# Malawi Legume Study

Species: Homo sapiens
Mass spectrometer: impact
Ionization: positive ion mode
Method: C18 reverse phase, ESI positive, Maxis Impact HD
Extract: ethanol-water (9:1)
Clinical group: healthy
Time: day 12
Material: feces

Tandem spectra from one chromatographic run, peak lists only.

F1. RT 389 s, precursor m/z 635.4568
HIGH, over 20%	337.205 355.215 356.219 373.226 635.456
MID, 5 to 20%	321.239 337.105 374.233

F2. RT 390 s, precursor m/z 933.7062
HIGH, over 20%	355.216 373.226 635.457 636.460
MID, 5 to 20%	337.205 343.222 356.219 374.232 637.464

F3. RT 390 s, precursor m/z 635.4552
HIGH, over 20%	355.217 373.228 635.458
MID, 5 to 20%	321.240 337.103 337.206 356.220 374.229
LOW, up to 5%	338.117 338.210 355.163

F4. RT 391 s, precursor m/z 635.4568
HIGH, over 20%	321.236 337.106 337.205 355.214 356.220 373.229 374.226 635.456
MID, 5 to 20%	338.103 357.236 373.169 377.186 377.234 492.214 632.401 633.499
LOW, up to 5%	139.037 224.073 343.200 375.241 501.328 570.034

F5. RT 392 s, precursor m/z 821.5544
HIGH, over 20%	821.553
MID, 5 to 20%	184.072 356.270 413.268 431.277 432.287
LOW, up to 5%	300.199 321.249 404.824 414.264 450.295 459.261 470.241 519.283 566.563 635.665 658.456 673.436 694.883 753.998 805.585 819.544

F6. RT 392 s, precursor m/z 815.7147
HIGH, over 20%	184.074 355.263
MID, 5 to 20%	124.996 185.077 337.253 356.271 431.185 431.281 552.531 553.549 815.708
LOW, up to 5%	187.145 199.102 211.093 349.003 353.248 413.261 554.122 610.333 666.425 768.336

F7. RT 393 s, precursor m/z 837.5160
HIGH, over 20%	465.253 837.517
MID, 5 to 20%	326.219 393.208 411.246 429.233 447.246 448.241 466.254 834.560
LOW, up to 5%	356.241 377.307 393.183 403.455 411.214 412.332 430.231 440.160 483.278 623.430 655.627 669.052

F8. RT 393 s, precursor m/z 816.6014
HIGH, over 20%	184.073 355.263 413.269 431.277 816.600
MID, 5 to 20%	213.168 319.254 353.248 356.269 357.271 373.272 411.230 414.269 447.247 465.254 552.537 709.509 727.517 763.539 781.573 799.573 800.572

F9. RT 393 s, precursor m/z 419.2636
HIGH, over 20%	355.261 411.224 419.265
MID, 5 to 20%	156.075 161.130 239.178 247.167 355.214 356.266 393.214 401.256 401.754 410.257 412.220
LOW, up to 5%	185.131 187.144 195.056 246.158 336.327 392.244 394.206 410.212

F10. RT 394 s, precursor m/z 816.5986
HIGH, over 20%	184.072 355.263 356.271 413.264 431.275 816.604
MID, 5 to 20%	159.119 185.079 239.181 337.247 355.226 373.271 432.282 552.546 553.553 727.529 745.541 781.559 799.581
LOW, up to 5%	199.152 385.790 465.259

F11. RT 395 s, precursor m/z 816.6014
HIGH, over 20%	184.074 355.266 431.279
MID, 5 to 20%	184.145 335.244 356.270 373.272 412.507 413.267 541.403 553.548 589.845 721.932 763.565
LOW, up to 5%	285.155 320.741 357.185 371.274 447.259 767.578 816.590

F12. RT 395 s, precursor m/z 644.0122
HIGH, over 20%	644.013
MID, 5 to 20%	111.117 153.077 165.085 170.124 308.041 309.106 317.203 323.249 324.264 340.191 373.223 407.215 451.031 454.295 465.263 498.130 517.174 580.835 583.537 627.694 641.514

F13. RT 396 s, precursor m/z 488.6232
HIGH, over 20%	165.060 201.884 215.976 233.139 268.094 271.150 273.014 289.921 297.934 313.241 314.938 315.280 317.002 317.164 317.200 319.202 335.234 352.884 373.223 392.936 427.201 459.397

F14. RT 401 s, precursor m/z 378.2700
HIGH, over 20%	149.105 359.340 360.345 376.303 378.269
MID, 5 to 20%	87.036 95.087 113.073 121.080 133.083 150.113 163.122 191.069 195.120 205.008 215.183 269.900 276.898 323.225 331.217 344.217 376.360

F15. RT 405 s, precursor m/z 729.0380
HIGH, over 20%	374.260 377.267
MID, 5 to 20%	337.207 374.759 378.269 551.397 551.900
LOW, up to 5%	375.263

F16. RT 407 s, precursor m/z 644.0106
HIGH, over 20%	644.009
MID, 5 to 20%	174.958 198.980 206.994 241.969 269.013 269.107 273.130 278.030 288.068 337.205 381.224 454.761 491.160 541.301 557.561 572.840 621.567 622.036 628.403 641.433 642.458

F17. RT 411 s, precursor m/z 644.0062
HIGH, over 20%	644.007
MID, 5 to 20%	145.060 153.071 155.099 222.994 247.153 260.110 278.118 296.675 303.192 316.072 325.220 343.213 422.329 461.212 471.395 512.205 577.309 616.837 618.977 623.409 642.408

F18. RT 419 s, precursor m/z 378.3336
HIGH, over 20%	150.115 307.180 311.196 312.196 329.200 331.218 344.197 359.342 376.352
MID, 5 to 20%	145.037 149.096 151.073 215.057 231.091 231.180 269.147 275.059 331.063 335.173 352.216 361.344 368.239

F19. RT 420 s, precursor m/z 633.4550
HIGH, over 20%	633.461
MID, 5 to 20%	121.076 183.994 187.144 207.099 208.956 235.160 242.248 331.217 337.191 412.222 415.098 439.039 453.235 494.493 586.324 597.185 601.338 619.090 631.399 631.477 631.719

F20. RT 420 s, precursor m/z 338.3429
HIGH, over 20%	338.347
MID, 5 to 20%	83.087 95.087 97.062 125.020 149.134 153.126 166.053 226.226 235.215 269.954 311.182 312.189 319.681 330.203

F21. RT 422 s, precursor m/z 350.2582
HIGH, over 20%	149.011 313.212 331.216 350.259
MID, 5 to 20%	109.100 141.089 169.114 217.076 223.023 227.042 231.144 237.135 239.131 240.234 295.192 308.119 309.133 313.330 314.279 327.164 329.209 332.219

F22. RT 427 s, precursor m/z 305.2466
HIGH, over 20%	305.250
MID, 5 to 20%	79.054 83.083 109.098 115.077 119.084 127.074 131.083 135.115 145.109 147.111 151.150 163.156 181.124 185.132 204.141 209.167 235.163 245.225 246.140 259.247 287.240

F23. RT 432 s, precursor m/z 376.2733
HIGH, over 20%	339.220 376.277
MID, 5 to 20%	83.063 83.086 121.078 138.087 149.005 190.094 215.185 260.247 265.231 265.267 321.199 334.171 335.064 337.170 340.277 354.203 357.297 358.242 370.681 374.318

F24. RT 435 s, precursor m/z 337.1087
HIGH, over 20%	337.105
MID, 5 to 20%	170.987 176.990 181.059 189.008 265.175 277.078 283.119
LOW, up to 5%	82.945 126.069 131.000 141.997 153.017 192.103 203.799 253.021 255.064 267.087 292.266 316.200 335.051 335.336

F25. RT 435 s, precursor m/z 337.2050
HIGH, over 20%	122.976 124.077 140.984 143.001 154.998 166.989 185.041 189.001 193.061 205.028 215.038 230.040 236.047 241.113 245.026 267.092 275.148 292.265 331.211 335.287 335.345 337.206

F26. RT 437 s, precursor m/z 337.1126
HIGH, over 20%	99.985 211.025 239.088 239.247 255.057 259.108 267.090 307.131 335.308 335.347

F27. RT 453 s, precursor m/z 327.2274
HIGH, over 20%	327.225
MID, 5 to 20%	95.087 109.091 112.122 130.097 228.200 249.243 263.220 266.256 279.896 283.263 310.312 323.366 325.146
LOW, up to 5%	83.009 124.119 157.157 187.113 247.220 265.249 325.218

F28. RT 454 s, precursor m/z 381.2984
HIGH, over 20%	379.330 381.297
MID, 5 to 20%	124.064 137.066 174.990 185.009 189.004 191.002 203.024 338.342 339.181 340.187 357.202 358.206 359.187 361.322 379.285
LOW, up to 5%	157.017 165.126 231.053 339.126 341.178

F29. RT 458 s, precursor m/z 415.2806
HIGH, over 20%	327.230 415.279
MID, 5 to 20%	93.067 104.053 129.101 131.152 133.026 146.039 157.016 161.129 171.031 181.084 203.023 328.172 329.265 338.184 339.184 345.219 354.147 372.971 375.298 377.331

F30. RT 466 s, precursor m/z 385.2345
HIGH, over 20%	385.233
MID, 5 to 20%	97.064 123.122 163.142 178.959 184.887 219.012 219.173 234.029 293.287 315.232 345.243 351.308 369.267 383.298 383.337
LOW, up to 5%	369.362 383.445
